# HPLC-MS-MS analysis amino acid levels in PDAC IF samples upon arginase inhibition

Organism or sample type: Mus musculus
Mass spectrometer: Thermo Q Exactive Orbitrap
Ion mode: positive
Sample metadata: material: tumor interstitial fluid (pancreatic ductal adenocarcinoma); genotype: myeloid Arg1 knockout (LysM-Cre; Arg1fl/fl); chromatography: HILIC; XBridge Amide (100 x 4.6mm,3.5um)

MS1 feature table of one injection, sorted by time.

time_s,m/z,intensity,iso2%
413,262.9819,3.6e5,-
413,112.1120,3.1e5,-
413,183.0613,2.9e5,-
413,234.9170,2.3e5,-
413,297.9906,1.9e5,-
413,120.1033,1.6e5,-
413,94.9296,1.2e5,-
413,201.0648,1.1e5,-
413,204.2201,1.0e5,-
413,244.2495,1.0e5,-
413,227.2228,9.7e4,-
413,184.0635,8.5e4,-
413,227.9701,8.2e4,-
413,160.1808,8.1e4,-
413,181.0371,7.4e4,-
413,243.9439,6.6e4,-
413,161.9924,5.9e4,-
413,280.9533,5.8e4,-
413,139.9144,5.6e4,-
413,240.0155,5.3e4,-
413,420.9694,5.3e4,-
413,180.0322,4.8e4,-
413,255.9892,4.7e4,-
413,245.0423,4.6e4,-
413,176.8753,4.6e4,-
413,404.1414,4.6e4,-
413,141.1385,4.3e4,-
413,282.0258,3.2e4,-
414,181.0098,4.8e5,-
414,276.0401,3.8e5,-
414,180.9782,3.7e5,-
414,175.9989,3.6e5,-
414,206.0773,2.8e5,-
414,235.0136,2.5e5,-
414,163.1088,2.2e5,-
414,199.9990,2.1e5,-
414,147.1622,2.0e5,-
414,295.0345,1.8e5,-
414,184.0453,1.7e5,-
414,376.9317,1.5e5,-
414,210.2667,1.4e5,-
414,371.0517,1.3e5,-
414,284.9720,1.1e5,-
414,332.9903,1.0e5,-
414,89.1073,9.6e4,-
414,185.0913,9.1e4,-
414,78.9557,9.0e4,-
414,224.0877,9.0e4,-
414,379.9932,8.6e4,-
414,119.0352,8.4e4,-
414,234.9391,8.2e4,-
414,260.0629,7.7e4,-
414,181.0215,7.2e4,-
414,288.0600,6.0e4,-
414,166.9506,5.7e4,-
414,268.9982,5.2e4,-
414,204.9672,5.1e4,-
414,227.0692,4.9e4,-
414,229.1407,4.9e4,-
414,213.1594,4.6e4,-
414,392.9057,4.5e4,-
414,304.0077,4.3e4,-
414,358.0115,4.2e4,-
414,395.9672,4.1e4,-
414,123.9406,3.4e4,-
414,221.1621,3.3e4,-
415,178.0721,2.9e5,-
415,160.0249,1.4e5,-
415,317.0163,1.3e5,-
415,173.1167,9.7e4,-
415,213.1959,9.3e4,-
415,177.0745,9.3e4,-
415,141.0050,8.6e4,-
415,232.9600,8.6e4,-
415,136.3009,7.2e4,-
415,180.0421,7.2e4,-
415,137.7966,7.1e4,-
415,218.9652,6.8e4,-
415,338.9761,5.7e4,-
415,208.1806,5.6e4,-
415,110.0349,5.3e4,-
415,414.9926,5.2e4,-
415,204.0157,4.6e4,-
415,97.9913,4.2e4,-
415,223.0524,2.9e4,-
415,142.0349,2.9e4,-
417,146.0187,3.9e5,-
417,186.9953,3.5e5,-
417,218.0334,1.8e5,-
417,115.0631,1.5e5,-
417,206.0272,1.1e5,-
417,344.9837,1.1e5,-
417,467.1893,9.9e4,-
417,98.9749,9.4e4,-
417,242.1133,8.3e4,-
417,259.0598,7.4e4,-
417,451.2146,6.8e4,-
417,247.0037,6.5e4,-
417,166.0544,6.2e4,-
417,86.0712,6.1e4,-
417,159.0206,6.1e4,-
417,442.9308,5.8e4,-
417,261.1306,5.2e4,-
417,426.9565,4.7e4,-
417,82.0263,4.4e4,-
417,225.9976,4.2e4,-
417,433.3305,3.7e4,-
417,89.0709,3.6e4,-
417,208.0748,3.5e4,-
418,345.2489,5.8e5,-
418,114.8926,4.8e5,-
418,155.0870,2.9e5,-
418,98.9187,2.8e5,-
418,137.0528,2.8e5,-
418,225.0718,2.6e5,-
418,129.1022,2.3e5,-
418,423.1622,2.0e5,-
418,260.0440,2.0e5,-
418,213.9342,1.9e5,-
418,196.0959,1.5e5,-
418,137.1004,1.1e5,-
418,137.0291,1.1e5,-
418,146.1172,9.3e4,-
418,286.2485,8.2e4,-
418,274.1648,8.1e4,-
418,116.8908,8.1e4,-
418,446.2585,8.1e4,-
418,181.0198,7.0e4,-
418,287.1960,7.0e4,-
418,172.8515,6.6e4,-
418,284.9013,5.4e4,-
418,254.9607,5.1e4,-
418,170.8542,5.1e4,-
418,138.0912,3.6e4,-
418,230.1749,3.4e4,-
418,183.0323,3.3e4,-
418,305.1567,3.2e4,-
420,302.1958,5.3e5,-
420,199.1803,2.7e5,-
420,166.0722,2.3e5,-
420,402.2325,1.8e5,-
420,126.0662,1.5e5,-
420,197.9603,1.4e5,-
420,182.0479,1.4e5,-
420,363.1617,9.5e4,-
420,238.9870,8.8e4,-
420,230.9164,8.2e4,-
420,216.9396,6.5e4,-
420,215.9315,6.0e4,-
420,114.0704,5.8e4,-
420,232.9133,5.6e4,-
420,191.8868,4.9e4,-
420,114.1276,4.7e4,-
420,236.1496,4.0e4,-
420,263.1390,4.0e4,-
420,139.0865,3.9e4,-
420,154.0862,3.3e4,-
421,240.1016,4.8e5,-
421,100.1120,3.7e5,-
421,156.9838,2.6e5,-
421,358.2064,1.3e5,-
421,168.9605,1.2e5,-
421,298.1142,8.7e4,-
421,170.9576,8.1e4,-
421,214.9426,7.8e4,-
421,158.9807,7.1e4,-
421,210.1336,6.1e4,-
421,194.0095,4.3e4,-
421,207.1238,4.1e4,-
421,216.0207,4.0e4,-
421,271.0925,3.9e4,-
421,217.0050,3.6e4,-
421,181.0524,3.4e4,-
421,110.0600,3.1e4,-
422,198.0103,4.6e5,25
422,244.1541,2.8e5,-
422,209.9869,2.1e5,-
422,211.9841,1.2e5,-
422,350.1802,4.5e4,-
422,213.9810,2.6e4,-
424,411.1172,1.3e5,-
424,387.2134,6.2e4,-
424,271.0744,4.1e4,-
424,196.0066,3.0e4,-
425,116.1069,2.7e5,-
425,166.1226,1.0e5,-
425,196.0634,4.3e4,-
427,228.0978,1.6e5,-
427,314.1804,6.8e4,-
429,338.0496,1.7e5,-
429,177.0434,1.5e5,-
429,232.1637,1.4e5,-
429,179.0404,1.4e5,-
429,340.0465,1.2e5,-
429,336.0526,1.0e5,-
429,285.0466,6.4e4,-
429,342.0436,4.9e4,-
429,283.0498,3.9e4,-
429,287.0439,3.8e4,-
429,250.0375,2.8e4,-
429,88.0636,2.6e4,-
430,144.0654,1.9e5,-
430,158.0810,1.3e5,-
430,159.0763,9.4e4,-
430,120.0686,8.2e4,-
430,147.0762,5.2e4,-
430,191.0481,4.1e4,-
430,192.1265,3.1e4,-
430,127.0501,3.1e4,-
430,232.1948,3.0e4,-
430,232.1730,2.8e4,-
432,130.0498,2.5e5,-
432,186.1122,1.2e5,-
432,173.0808,1.0e5,-
432,172.0967,1.0e5,-
432,233.1525,9.5e4,-
432,173.0919,8.8e4,-
432,219.1224,5.0e4,-
432,310.1310,3.6e4,-
432,135.0666,3.1e4,-
432,299.2574,2.6e4,-
433,112.0505,4.5e5,-
433,113.1073,3.3e5,-
433,219.0795,2.8e5,-
433,270.1543,1.4e5,-
433,222.0968,1.3e5,-
433,204.0866,1.1e5,-
433,169.0607,8.5e4,-
433,138.0340,6.6e4,-
433,159.0511,6.2e4,-
433,253.1280,6.0e4,-
433,148.0603,5.9e4,-
433,85.0276,5.5e4,-
433,171.0764,4.8e4,-
433,125.0760,4.8e4,-
433,127.0726,4.5e4,-
433,186.0757,4.3e4,-
433,186.0581,4.1e4,-
433,74.0785,3.7e4,-
435,138.0428,5.1e5,-
435,270.0849,2.5e5,-
435,275.1099,2.1e5,-
435,60.0639,1.9e5,-
435,121.0837,1.6e5,-
435,390.1607,1.4e5,-
435,178.0720,1.1e5,-
435,195.0985,7.9e4,-
435,131.0814,7.0e4,-
435,286.1504,6.7e4,-
435,201.1118,6.1e4,-
435,260.1491,5.6e4,-
435,214.9427,5.6e4,-
435,238.9868,5.3e4,-
435,297.9905,4.3e4,-
435,256.1177,4.2e4,-
435,239.1236,4.1e4,-
435,156.1129,3.7e4,-
436,230.1384,5.8e5,-
436,473.1772,4.0e5,-
436,218.1861,3.2e5,-
436,120.9662,2.9e5,-
436,170.1286,2.8e5,-
436,246.2060,2.4e5,-
436,385.3164,1.9e5,-
436,371.3010,1.5e5,-
436,444.1931,1.1e5,-
436,380.9756,1.0e5,-
436,288.1802,9.5e4,-
436,159.0275,9.2e4,-
436,197.9601,8.2e4,-
436,274.1646,8.0e4,-
436,286.2486,5.6e4,-
436,224.0874,4.8e4,-
436,215.9311,4.6e4,-
436,248.1633,4.5e4,-
436,206.1650,4.2e4,-
436,152.0706,4.1e4,-
438,190.1436,3.3e5,-
438,114.8927,3.2e5,-
438,98.9186,3.1e5,-
438,217.1397,2.6e5,-
438,118.0650,2.5e5,-
438,146.0599,2.3e5,-
438,332.0958,2.1e5,-
438,262.2011,2.0e5,-
438,365.0014,1.9e5,-
438,144.0806,1.9e5,-
438,137.0399,1.8e5,-
438,289.1866,1.7e5,-
438,177.1018,1.5e5,-
438,278.1707,1.5e5,-
438,164.9923,1.5e5,-
438,207.1123,1.5e5,-
438,243.2175,1.3e5,-
438,149.0183,1.2e5,-
438,303.0649,1.1e5,-
438,206.0944,1.0e5,-
438,434.1661,1.0e5,-
438,249.0608,1.0e5,-
438,264.0540,9.4e4,-
438,213.9340,9.3e4,-
438,349.0280,9.0e4,-
438,121.9743,8.7e4,-
438,326.1450,8.1e4,-
438,137.0277,7.2e4,-
438,432.7306,6.5e4,-
438,287.1250,6.2e4,-
438,180.9661,6.2e4,-
438,174.1486,5.8e4,-
438,454.7438,5.8e4,-
438,137.9482,5.3e4,-
438,124.0241,5.0e4,-
438,87.0916,4.4e4,-
438,226.0475,4.4e4,-
438,141.0050,4.4e4,-
438,149.0707,4.3e4,-
438,182.0253,4.0e4,-
439,80.9478,5.1e5,-
439,169.0842,3.5e5,-
439,130.0651,3.4e5,-
439,111.0810,3.3e5,-
439,236.0509,2.6e5,-
439,231.0836,2.5e5,-
439,229.1543,2.4e5,-
439,226.0238,2.2e5,-
439,209.1016,2.1e5,-
439,174.1066,2.0e5,-
439,159.0916,1.9e5,-
439,220.0770,1.9e5,-
439,158.0897,1.8e5,-
439,140.0792,1.7e5,-
439,247.0574,1.7e5,-
439,131.0493,1.6e5,-
439,167.0834,1.6e5,-
439,152.1073,1.5e5,-
439,149.0595,1.4e5,-
439,265.0345,1.4e5,-
439,190.0860,1.3e5,-
439,274.0811,1.2e5,-
439,132.0811,1.1e5,-
439,128.1073,1.0e5,-
439,252.0247,9.8e4,-
439,103.0541,9.7e4,-
439,243.0527,9.4e4,-
439,312.0372,9.2e4,-
439,226.1281,9.1e4,-
439,186.1615,8.4e4,-
439,114.0724,8.3e4,-
439,427.0765,7.9e4,-
439,408.0818,6.8e4,-
439,244.1905,6.5e4,-
439,329.0250,6.2e4,-
439,170.0600,6.1e4,-
439,241.9977,5.9e4,-
439,190.1071,5.8e4,-
439,422.1944,5.3e4,-
439,165.1133,5.3e4,-
439,208.1331,4.8e4,-
439,174.1126,4.8e4,-
439,170.1174,4.3e4,-
439,200.0419,3.8e4,-
439,155.0815,3.7e4,-
439,117.0842,3.3e4,-
440,132.0953,4.8e5,-
440,242.0995,3.5e5,-
440,139.1119,2.7e5,-
440,61.0286,2.2e5,-
440,210.0496,2.1e5,-
440,258.0736,1.8e5,-
440,418.2048,1.4e5,-
440,346.3307,1.4e5,-
440,152.9748,1.2e5,-
440,408.1775,1.1e5,-
440,123.1165,9.2e4,-
440,168.9487,9.2e4,-
440,170.8541,6.2e4,-
440,147.1127,5.4e4,-
440,197.1757,5.3e4,-
440,248.9547,4.5e4,-
440,172.1192,4.2e4,-
440,204.1229,3.5e4,-
442,190.9963,2.7e5,-
442,140.1252,2.3e5,-
442,339.1323,2.3e5,-
442,139.1262,1.5e5,-
442,175.0227,1.5e5,-
442,160.0967,1.1e5,-
442,139.1277,8.5e4,-
442,410.7174,7.5e4,-
442,259.1052,6.2e4,-
442,139.0622,5.5e4,-
442,139.1052,5.1e4,-
443,139.1127,3.9e5,-
443,139.1233,3.0e5,-
443,223.0338,2.7e5,-
443,317.2178,2.0e5,-
443,192.0653,1.8e5,-
443,127.0157,1.2e5,-
443,239.0079,1.1e5,-
443,305.1621,9.9e4,-
